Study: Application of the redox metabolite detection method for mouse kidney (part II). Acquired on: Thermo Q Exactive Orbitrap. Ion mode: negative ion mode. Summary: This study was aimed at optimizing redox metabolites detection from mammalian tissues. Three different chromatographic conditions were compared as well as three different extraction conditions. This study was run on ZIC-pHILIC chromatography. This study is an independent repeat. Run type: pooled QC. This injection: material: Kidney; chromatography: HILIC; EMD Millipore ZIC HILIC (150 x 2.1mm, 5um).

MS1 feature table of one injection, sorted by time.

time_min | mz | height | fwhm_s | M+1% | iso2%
17.53 | 122.033 | 4.3e4 | 12 | - | -
17.53 | 355.878 | 4.3e4 | 4 | - | -
17.53 | 118.918 | 3.8e4 | 19 | - | -
17.56 | 200.174 | 3.9e4 | 36 | - | -
17.61 | 102.056 | 3.8e4 | 31 | - | -
17.61 | 121.041 | 3.7e4 | 22 | - | -
17.63 | 96.977 | 1.4e5 | 22 | - | -
17.66 | 76.970 | 2.8e5 | 27 | - | -
17.66 | 370.844 | 3.7e4 | 6 | - | -
17.68 | 160.910 | 6.5e4 | 37 | - | -
17.68 | 128.997 | 4.0e4 | 9 | - | -
17.71 | 157.909 | 4.7e4 | 21 | - | -
17.76 | 156.908 | 1.7e5 | 45 | - | -
17.76 | 158.909 | 6.7e4 | 42 | - | -
17.78 | 107.050 | 4.0e4 | 33 | - | -
17.83 | 168.961 | 5.4e4 | 138 | - | -
17.83 | 241.145 | 4.2e4 | 15 | - | -
17.83 | 348.862 | 3.9e4 | 9 | - | -
17.83 | 148.962 | 3.7e4 | 15 | - | -
17.86 | 332.897 | 9.5e4 | 141 | - | -
17.86 | 388.854 | 4.9e4 | 55 | - | -
17.88 | 154.960 | 1.7e5 | 159 | - | -
17.88 | 235.954 | 6.2e4 | 12 | - | -
17.88 | 268.924 | 4.0e4 | 7 | - | -
17.88 | 342.873 | 3.9e4 | 4 | - | -
17.91 | 407.902 | 7.0e4 | 26 | - | -
17.91 | 296.883 | 5.2e4 | 6 | - | -
17.91 | 99.045 | 4.7e4 | 27 | - | -
17.91 | 122.033 | 3.9e4 | 21 | - | -
17.91 | 103.040 | 3.9e4 | 30 | - | -
17.91 | 194.082 | 3.8e4 | 34 | - | -
17.93 | 252.944 | 5.2e4 | 23 | - | -
17.96 | 316.883 | 3.8e4 | 9 | - | -
17.96 | 198.950 | 3.8e4 | 45 | - | -
17.98 | 96.977 | 1.4e5 | 19 | - | -
18.03 | 414.846 | 8.1e4 | 25 | - | -
18.03 | 135.045 | 6.0e4 | 31 | - | -
18.03 | 149.097 | 4.2e4 | 52 | - | -
18.03 | 131.071 | 3.9e4 | 22 | - | -
18.06 | 72.993 | 4.2e4 | 7 | - | -
18.08 | 313.931 | 5.1e4 | 7 | - | -
18.11 | 314.886 | 2.6e5 | 213 | - | -
18.11 | 255.919 | 4.8e4 | 4 | - | -
18.13 | 251.947 | 7.1e4 | 23 | - | -
18.13 | 169.087 | 5.3e4 | 40 | - | -
18.13 | 164.939 | 3.9e4 | 9 | - | -
18.18 | 111.020 | 3.8e4 | 15 | - | -
18.23 | 87.009 | 9.4e4 | 73 | - | -
18.23 | 113.024 | 4.7e4 | 13 | - | -
18.26 | 328.888 | 4.7e4 | 21 | - | -
18.26 | 166.023 | 4.4e4 | 31 | - | -
18.28 | 288.895 | 5.9e4 | 13 | - | -
18.28 | 183.103 | 4.4e4 | 36 | - | -
18.31 | 315.886 | 4.7e4 | 33 | - | -
18.33 | 112.999 | 4.8e4 | 43 | - | -
18.33 | 128.997 | 3.7e4 | 42 | - | -
18.36 | 223.028 | 4.5e4 | 9 | - | -
18.38 | 362.855 | 4.2e4 | 12 | - | -
18.41 | 118.918 | 4.5e4 | 93 | - | -
18.41 | 99.926 | 4.3e4 | 28 | - | -
18.43 | 155.071 | 3.9e4 | 55 | - | -
18.46 | 154.972 | 4.1e4 | 61 | - | -
18.56 | 185.082 | 5.2e4 | 61 | - | -
18.56 | 122.033 | 4.8e4 | 63 | - | -
18.56 | 182.010 | 4.4e4 | 13 | - | -
18.56 | 116.035 | 3.7e4 | 12 | - | -
18.58 | 87.009 | 8.0e4 | 12 | - | -
18.58 | 213.186 | 3.8e4 | 10 | - | -
18.61 | 323.874 | 3.8e4 | 6 | - | -
18.63 | 96.977 | 1.4e5 | 31 | - | -
18.66 | 376.861 | 1.5e5 | 100 | - | -
18.66 | 141.092 | 4.0e4 | 49 | - | -
18.68 | 336.868 | 9.7e4 | 175 | - | -
18.71 | 89.024 | 2.3e5 | 433 | - | -
18.71 | 137.036 | 3.8e4 | 57 | - | -
18.73 | 109.041 | 4.7e4 | 13 | - | -
18.76 | 120.972 | 3.1e5 | 154 | - | -
18.76 | 354.879 | 1.7e5 | 181 | - | -
18.76 | 299.888 | 4.6e4 | 5 | - | -
18.76 | 117.056 | 4.1e4 | 13 | - | -
18.78 | 232.937 | 4.2e4 | 9 | - | -
18.81 | 92.022 | 4.3e4 | 22 | - | -
18.83 | 254.919 | 3.5e5 | 169 | - | -
18.83 | 140.978 | 3.4e5 | 249 | - | -
18.86 | 194.952 | 2.1e5 | 156 | - | -
18.86 | 116.080 | 4.2e4 | 16 | - | -
18.86 | 255.901 | 3.9e4 | 5 | - | -
18.88 | 154.947 | 8.2e4 | 30 | - | -
18.91 | 255.919 | 5.4e4 | 6 | - | -
18.91 | 145.123 | 3.9e4 | 46 | - | -
18.93 | 460.843 | 5.5e4 | 31 | - | -
18.93 | 220.936 | 5.3e4 | 12 | - | -
18.96 | 117.929 | 3.9e5 | 75 | - | -
18.96 | 388.854 | 3.7e4 | 6 | - | -
18.98 | 176.942 | 6.0e4 | 70 | - | -
19.00 | 276.901 | 8.8e4 | 58 | - | -
19.01 | 96.977 | 1.2e5 | 11 | - | -
19.08 | 250.145 | 6.1e4 | 11 | - | -
19.08 | 169.087 | 5.8e4 | 60 | - | -
19.11 | 134.973 | 5.3e4 | 31 | - | -
